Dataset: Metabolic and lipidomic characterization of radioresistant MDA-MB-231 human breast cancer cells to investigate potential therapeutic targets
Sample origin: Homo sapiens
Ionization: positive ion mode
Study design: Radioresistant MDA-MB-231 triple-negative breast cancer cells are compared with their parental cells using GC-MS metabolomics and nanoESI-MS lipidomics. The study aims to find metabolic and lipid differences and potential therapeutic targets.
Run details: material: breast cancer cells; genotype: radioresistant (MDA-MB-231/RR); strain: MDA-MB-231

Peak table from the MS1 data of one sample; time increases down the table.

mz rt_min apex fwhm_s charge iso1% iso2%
766.5 1.78 1.9e4 4 - - -
796.5 1.78 1.9e4 5 - - -
836.4 1.78 1.7e4 8 - - -
522.7 1.78 1.7e4 2 - - -
776.5 1.78 1.6e4 1 - - -
818.3 1.79 3.1e4 2 - - -
815.4 1.79 2.9e4 2 - - -
592.5 1.79 2.5e4 1 - - -
758.0 1.79 2.4e4 2 - - -
1037.1 1.79 2.4e4 5 - - -
792.0 1.79 1.9e4 6 - - -
564.4 1.79 1.7e4 4 - - -
760.0 1.79 3.0e4 1 - - -
1008.6 1.79 2.0e4 2 - - -
1072.3 1.79 1.8e4 1 - - -
1015.2 1.79 1.8e4 3 - - -
720.0 1.79 2.6e4 1 - - -
611.7 1.79 2.2e4 3 - - -
626.2 1.79 2.1e4 6 - - -
504.6 1.79 2.1e4 7 - - -
668.5 1.79 1.7e4 2 - - -
668.0 1.79 1.7e4 1 - - -
1033.9 1.79 1.7e4 1 - - -
820.8 1.79 2.7e4 10 - - -
824.3 1.79 2.3e4 18 - - -
810.1 1.79 2.2e4 2 - - -
895.3 1.79 2.0e4 2 - - -
1041.9 1.79 1.9e4 4 - - -
816.6 1.79 2.3e4 2 - - -
624.2 1.79 2.2e4 8 - - -
807.6 1.79 1.9e4 6 - - -
684.0 1.79 1.9e4 3 - - -
641.0 1.80 2.3e4 2 - - -
807.1 1.80 1.7e4 5 - - -
606.2 1.80 1.7e4 1 - - -
811.9 1.80 2.2e4 6 - - -
606.8 1.80 2.1e4 8 - - -
1037.3 1.80 2.0e4 7 - - -
842.7 1.80 1.7e4 2 - - -
615.0 1.80 2.7e4 2 - - -
985.2 1.80 2.3e4 8 - - -
590.9 1.80 2.2e4 7 - - -
720.0 1.80 1.8e4 1 - - -
763.6 1.80 1.7e4 1 - - -
833.8 1.80 2.9e4 11 - - -
810.2 1.80 2.2e4 1 - - -
744.5 1.80 1.9e4 3 - - -
831.2 1.80 1.8e4 7 - - -
640.4 1.80 1.7e4 6 - - -
1155.9 1.80 1.7e4 3 - - -
785.0 1.80 3.1e4 4 - - -
985.1 1.80 2.7e4 6 - - -
610.2 1.80 2.4e4 1 - - -
780.5 1.80 2.1e4 6 - - -
822.6 1.80 2.1e4 15 - - -
808.1 1.80 1.8e4 3 - - -
687.2 1.80 1.8e4 10 - - -
577.4 1.80 1.7e4 1 - - -
596.6 1.80 1.7e4 4 - - -
810.4 1.81 3.1e4 6 - - -
721.4 1.81 3.0e4 3 - - -
827.8 1.81 1.9e4 1 1 75 -
957.6 1.81 1.9e4 2 - - -
721.6 1.81 2.4e4 1 - - -
706.3 1.81 2.1e4 2 - - -
676.1 1.81 1.8e4 1 - - -
641.2 1.81 2.1e4 4 - - -
719.3 1.81 2.0e4 10 - - -
825.3 1.81 1.8e4 1 - - -
769.4 1.81 1.7e4 3 - - -
1039.6 1.81 1.6e4 6 - - -
804.7 1.81 2.7e4 1 - - -
1168.4 1.81 1.7e4 6 - - -
630.9 1.81 1.7e4 4 - - -
832.7 1.81 2.4e4 4 - - -
811.5 1.81 2.0e4 6 - - -
895.1 1.81 2.0e4 5 - - -
703.8 1.81 1.9e4 3 - - -
735.7 1.81 1.7e4 4 - - -
720.7 1.82 2.6e4 3 - - -
813.6 1.82 2.2e4 7 - - -
612.1 1.82 2.1e4 4 - - -
826.2 1.82 2.0e4 6 - - -
796.5 1.82 2.0e4 8 - - -
828.0 1.82 1.9e4 2 - - -
824.7 1.82 1.9e4 7 - - -
797.9 1.82 1.6e4 2 - - -
594.4 1.82 2.9e4 5 - - -
815.4 1.82 2.6e4 3 - - -
783.5 1.82 2.4e4 10 - - -
799.3 1.82 2.3e4 2 - - -
772.6 1.82 2.0e4 11 - - -
523.4 1.82 1.8e4 4 - - -
1042.8 1.82 1.7e4 5 1 68 -
778.5 1.82 1.7e4 3 - - -
762.5 1.82 3.2e4 11 - - -
794.4 1.82 2.0e4 8 - - -
622.7 1.82 1.8e4 7 - - -
1026.0 1.82 1.7e4 3 - - -
577.6 1.82 2.0e4 2 - - -
822.7 1.82 2.0e4 2 - - -
1014.8 1.82 1.9e4 2 - - -
680.2 1.82 1.9e4 5 - - -
1009.1 1.83 2.9e4 3 - - -
508.7 1.83 2.5e4 4 - - -
986.5 1.83 1.9e4 2 - - -
1033.6 1.83 1.8e4 6 - - -
718.7 1.83 1.8e4 2 - - -
615.1 1.83 1.7e4 1 - - -
685.4 1.83 1.6e4 1 - - -
578.5 1.83 3.2e4 18 - - -
799.6 1.83 2.9e4 10 - - -
759.5 1.83 2.7e4 6 - - -
508.6 1.83 2.5e4 5 - - -
1038.9 1.83 2.1e4 4 - - -
830.6 1.83 1.9e4 5 - - -
533.4 1.83 1.8e4 3 - - -
612.8 1.83 2.6e4 10 - - -
685.2 1.83 1.8e4 4 - - -
821.2 1.83 2.6e4 2 - - -
814.8 1.83 2.5e4 1 - - -
703.5 1.83 2.5e4 6 - - -
772.9 1.83 2.2e4 4 - - -
577.8 1.83 2.1e4 5 - - -
693.2 1.83 1.7e4 2 - - -
562.7 1.83 1.7e4 3 - - -
531.8 1.83 2.0e4 4 - - -
793.3 1.83 1.9e4 7 - - -
1039.3 1.83 1.7e4 13 1 99 -
668.2 1.83 1.7e4 1 - - -
813.4 1.83 1.7e4 2 - - -
612.1 1.84 2.7e4 3 - - -
613.2 1.84 2.4e4 4 - - -
825.7 1.84 2.3e4 11 - - -
686.1 1.84 1.8e4 7 - - -
750.4 1.84 1.7e4 3 - - -
626.2 1.84 2.2e4 10 1 65 -
752.4 1.84 1.9e4 10 1 77 -
744.4 1.84 1.8e4 3 - - -
848.8 1.84 1.8e4 5 - - -
808.5 1.84 2.8e4 6 - - -
782.6 1.84 2.6e4 2 - - -
718.5 1.84 2.5e4 7 - - -
607.1 1.84 1.8e4 4 - - -
781.5 1.84 1.6e4 4 - - -
718.3 1.84 3.2e4 1 - - -
816.9 1.84 3.2e4 12 - - -
593.2 1.84 2.7e4 3 - - -
806.4 1.84 2.4e4 10 - - -
684.0 1.84 2.0e4 11 - - -
798.1 1.84 2.0e4 1 - - -
689.4 1.84 1.7e4 1 - - -
805.1 1.84 2.5e4 4 1 52 -
734.2 1.84 2.0e4 2 - - -
784.4 1.85 2.8e4 4 - - -
790.6 1.85 2.1e4 4 - - -
1169.3 1.85 1.9e4 4 - - -
1041.2 1.85 1.8e4 1 - - -
766.6 1.85 1.7e4 3 - - -
578.4 1.85 3.2e4 7 - - -
576.8 1.85 2.7e4 17 - - -
748.3 1.85 2.6e4 8 - - -
704.6 1.85 2.5e4 8 1 59 -
522.8 1.85 2.2e4 6 1 53 -
537.2 1.85 2.0e4 4 - - -
522.4 1.85 2.0e4 7 - - -
687.5 1.85 1.9e4 4 - - -
611.8 1.85 1.8e4 2 - - -
776.3 1.85 2.2e4 10 - - -
730.6 1.85 1.9e4 2 1 72 -
504.6 1.85 1.9e4 5 - - -
625.9 1.85 1.8e4 6 - - -
794.5 1.85 1.8e4 5 - - -
625.3 1.85 1.8e4 7 - - -
825.1 1.85 1.8e4 3 - - -
1168.4 1.85 2.2e4 7 - - -
564.0 1.85 2.1e4 3 - - -
778.6 1.85 1.9e4 1 - - -
807.7 1.85 1.7e4 2 - - -
782.6 1.85 2.9e4 3 - - -
774.4 1.85 2.7e4 1 - - -
1041.3 1.85 2.2e4 7 - - -
758.0 1.85 2.2e4 1 - - -
734.9 1.85 2.0e4 2 - - -
811.3 1.85 2.0e4 5 1 74 -
735.5 1.85 2.0e4 5 - - -
1037.7 1.85 1.9e4 7 - - -
1043.7 1.85 1.8e4 2 - - -
793.6 1.85 1.8e4 3 - - -
1028.6 1.85 1.7e4 1 1 61 -
826.6 1.85 1.7e4 1 1 69 -
768.5 1.86 3.2e4 7 - - -
810.9 1.86 2.1e4 2 - - -
813.1 1.86 1.9e4 5 - - -
1054.9 1.86 1.8e4 4 1 85 -
718.9 1.86 1.7e4 3 - - -
670.5 1.86 1.7e4 1 - - -
762.5 1.86 3.0e4 6 - - -
814.7 1.86 2.8e4 13 - - -
1036.1 1.86 2.3e4 6 - - -
